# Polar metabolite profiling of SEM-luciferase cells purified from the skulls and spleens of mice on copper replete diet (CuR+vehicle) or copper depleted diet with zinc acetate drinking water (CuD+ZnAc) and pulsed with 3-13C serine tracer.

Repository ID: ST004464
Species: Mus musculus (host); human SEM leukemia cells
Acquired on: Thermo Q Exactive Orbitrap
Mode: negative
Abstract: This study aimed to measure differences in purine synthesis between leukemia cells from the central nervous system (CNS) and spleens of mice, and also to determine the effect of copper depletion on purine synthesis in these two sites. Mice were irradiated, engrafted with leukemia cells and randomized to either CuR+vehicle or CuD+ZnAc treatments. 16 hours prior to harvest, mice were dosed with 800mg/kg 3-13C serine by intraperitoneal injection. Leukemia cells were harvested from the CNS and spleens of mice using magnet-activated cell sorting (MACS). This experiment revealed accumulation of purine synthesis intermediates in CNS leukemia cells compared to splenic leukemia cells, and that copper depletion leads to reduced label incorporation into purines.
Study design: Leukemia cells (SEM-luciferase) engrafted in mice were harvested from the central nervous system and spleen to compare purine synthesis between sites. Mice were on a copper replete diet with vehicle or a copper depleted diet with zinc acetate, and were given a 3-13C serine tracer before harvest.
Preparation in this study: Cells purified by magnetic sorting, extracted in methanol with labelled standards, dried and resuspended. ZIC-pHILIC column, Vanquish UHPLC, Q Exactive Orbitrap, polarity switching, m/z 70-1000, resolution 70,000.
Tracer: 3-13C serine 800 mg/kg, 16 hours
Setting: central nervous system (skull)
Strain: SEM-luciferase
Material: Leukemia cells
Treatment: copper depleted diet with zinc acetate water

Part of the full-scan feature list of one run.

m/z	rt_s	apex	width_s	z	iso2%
232.984	471	1.9e6	19	-	-
288.998	471	1.1e6	14	-	-
295.886	471	9.3e5	18	-	-
215.068	471	9.1e5	13	-	-
513.096	471	9.0e5	8	-	-
213.006	471	8.5e5	13	-	-
226.049	471	7.5e5	10	-	-
234.981	471	6.8e5	17	-	-
764.212	471	6.7e5	10	-	-
249.062	471	5.8e5	22	-	-
132.031	471	3.6e5	9	-	-
431.121	471	3.5e5	10	-	-
187.023	471	2.8e5	7	-	-
402.015	472	3.5e6	10	-	-
291.970	472	2.8e6	11	-	-
255.048	472	2.7e6	13	-	-
286.001	472	2.6e6	14	-	-
663.154	472	1.7e6	15	1	-
364.058	472	1.3e6	18	-	-
293.967	472	1.2e6	11	-	-
155.993	472	1.1e6	25	-	-
383.065	472	9.5e5	15	-	-
174.041	472	9.5e5	62	-	-
277.975	472	8.7e5	10	-	-
529.087	472	8.7e5	6	-	-
294.992	472	7.7e5	15	-	-
506.097	472	6.2e5	19	-	-
92.048	472	5.8e5	11	-	-
439.092	472	5.6e5	8	-	-
408.061	472	5.1e5	9	-	-
316.118	472	5.0e5	14	-	-
262.058	472	4.6e5	6	-	-
276.037	472	4.2e5	14	-	-
199.991	472	4.1e5	16	-	-
290.994	472	4.1e5	14	-	-
296.989	472	4.0e5	13	-	-
407.085	472	3.2e5	11	-	-
321.967	472	3.0e5	7	-	-
128.010	472	2.7e5	8	-	-
339.059	473	3.6e6	31	-	-
138.015	473	2.9e6	13	-	-
137.007	473	2.5e6	11	-	-
114.056	473	1.9e6	25	-	-
233.079	473	1.2e6	10	-	-
135.946	473	9.5e5	27	-	-
331.056	473	6.1e5	13	-	-
110.025	473	5.4e5	17	-	-
193.008	473	5.3e5	15	-	-
122.025	473	5.0e5	25	-	-
213.999	473	4.1e5	14	-	-
685.138	473	3.9e5	8	-	-
563.951	474	2.5e6	18	1	-
512.993	474	1.8e6	8	1	-
430.010	474	1.7e6	13	1	-
448.021	474	1.6e6	11	-	-
293.177	474	1.0e6	25	-	-
167.005	474	9.7e5	14	-	-
112.052	474	9.1e5	18	-	-
121.030	474	9.0e5	16	-	-
281.471	474	8.7e5	15	2	-
139.023	474	6.2e5	10	-	-
137.025	474	5.4e5	26	-	-
187.098	474	4.8e5	17	-	-
320.966	474	4.3e5	14	-	-
291.073	474	3.1e5	16	-	-
495.082	474	2.4e5	9	-	-
249.026	475	3.4e6	54	-	-
121.012	475	3.1e6	11	1	-
165.002	475	2.9e6	11	-	-
304.062	475	2.6e6	29	-	-
383.987	475	1.2e6	11	-	-
229.987	475	7.2e5	15	-	-
403.019	475	5.0e5	6	-	-
256.049	475	4.6e5	11	-	-
229.959	475	4.6e5	17	-	-
604.164	475	3.8e5	8	-	-
441.090	475	3.1e5	8	-	-
255.234	476	2.3e6	23	-	-
285.990	476	1.3e6	16	-	-
259.978	476	1.1e6	21	-	-
331.052	476	1.1e6	26	-	-
166.055	476	9.7e5	21	-	-
603.058	476	9.4e5	8	-	-
461.076	476	7.8e5	11	-	-
512.105	476	6.0e5	7	-	-
254.079	476	5.6e5	23	-	-
340.062	476	5.0e5	23	-	-
419.066	476	4.5e5	9	-	-
107.992	476	3.2e5	9	-	-
96.978	476	3.1e5	7	-	-
139.994	476	2.6e5	7	-	-
435.080	477	2.9e6	16	1	-
134.048	477	1.7e6	11	-	-
138.986	477	1.7e6	21	-	-
283.265	477	1.4e6	22	-	-
700.121	477	5.5e5	7	-	-
95.980	477	4.8e5	16	-	-
98.025	477	3.8e5	6	-	-
229.036	477	3.7e5	17	-	-
335.063	479	1.4e6	14	-	-
404.016	479	1.2e6	8	-	-
165.020	479	1.1e6	17	-	-
368.040	479	9.9e5	9	-	-
603.161	479	9.0e5	13	-	-
336.328	479	8.3e5	17	-	-
381.009	479	5.3e5	6	-	-
78.959	479	5.0e5	8	-	-
152.036	479	4.5e5	19	-	-
145.051	479	4.1e5	18	-	-
100.986	479	3.9e5	14	-	-
161.046	479	3.5e5	10	-	-
78.958	479	3.4e5	16	-	-
693.124	480	3.9e6	8	1	17
538.084	480	2.5e6	10	1	-
117.020	480	1.9e6	35	-	-
80.965	480	1.9e6	21	-	-
203.020	480	1.7e6	10	-	-
218.031	480	1.3e6	33	-	-
136.041	480	9.2e5	21	-	-
212.076	480	5.8e5	6	-	-
347.027	480	5.7e5	13	-	-
492.079	480	5.1e5	5	-	-
333.048	480	4.8e5	18	-	-
221.082	480	4.4e5	18	-	-
381.050	480	2.8e5	10	-	-
192.024	481	2.4e6	26	-	-
544.071	481	1.8e6	9	-	-
122.991	481	8.7e5	21	-	-
102.020	481	6.5e5	16	-	-
130.088	481	5.2e5	16	-	-
143.047	481	4.9e5	16	-	-
144.031	481	4.8e5	15	-	-
86.025	481	3.6e5	13	-	-
109.041	481	3.6e5	10	-	-
134.048	482	1.7e6	10	-	-
163.062	482	1.4e6	8	-	-
429.050	482	1.2e6	7	-	-
698.083	482	1.2e6	8	-	-
340.205	482	7.4e5	17	-	-
205.160	482	7.1e5	16	-	-
251.078	482	6.9e5	9	-	-
818.140	482	6.9e5	5	-	-
308.982	482	5.8e5	25	-	-
137.941	482	5.0e5	18	-	-
365.038	483	1.8e6	17	-	-
316.035	483	1.5e6	11	-	-
79.957	483	1.4e6	5	-	-
493.054	483	1.3e6	8	-	-
803.154	483	8.6e5	6	-	-
368.057	484	4.0e6	14	1	-
119.035	484	3.6e6	15	-	-
374.043	484	3.1e6	9	-	-
596.087	484	2.0e6	8	-	-
258.986	484	1.8e6	19	-	-
499.129	484	1.3e6	7	-	-
840.145	484	1.2e6	8	-	-
391.034	484	1.2e6	17	-	-
124.004	485	3.2e6	6	-	-
393.050	485	2.0e6	8	-	-
381.112	485	1.8e6	10	-	-
570.999	485	1.8e6	15	-	-
406.010	485	1.4e6	7	-	-
86.001	485	1.1e6	5	-	-
79.957	487	3.0e6	5	-	-
721.104	487	2.9e6	8	-	-
963.155	487	2.0e6	8	1	-
127.052	487	1.7e6	8	-	-
706.121	487	1.6e6	5	-	-
581.103	487	1.1e6	9	-	-
521.035	488	2.0e6	10	-	-
121.041	488	8.3e5	9	-	-
125.007	489	4.0e6	17	-	-
458.083	489	1.8e6	10	-	-
259.985	489	1.6e6	29	-	-
839.143	490	3.3e6	15	-	-
788.124	490	2.1e6	11	-	-
874.100	490	2.0e6	8	-	-
323.026	490	1.2e6	9	-	-
501.049	491	3.9e6	8	-	-
79.957	491	3.9e6	5	-	-
550.069	491	3.4e6	10	-	-
425.056	491	3.0e6	8	-	-
91.717	491	2.1e6	35	-	-
175.051	492	3.6e6	9	-	-
675.088	492	2.3e6	8	-	-
500.054	492	1.9e6	9	-	-
73.030	493	1.9e6	11	-	-
218.067	495	2.7e6	9	-	-
117.008	495	2.5e6	33	-	-
125.005	495	1.8e6	16	-	-
91.718	496	2.1e6	10	-	-
487.202	498	3.6e6	9	-	-
72.993	501	1.8e6	16	-	-
86.001	503	3.5e6	7	-	-
212.999	503	2.8e6	37	-	-
131.035	503	2.6e6	23	-	-
375.004	504	2.0e6	26	-	-
73.030	504	1.9e6	8	-	-
334.077	505	3.0e6	22	-	-
253.003	506	2.4e6	13	-	-
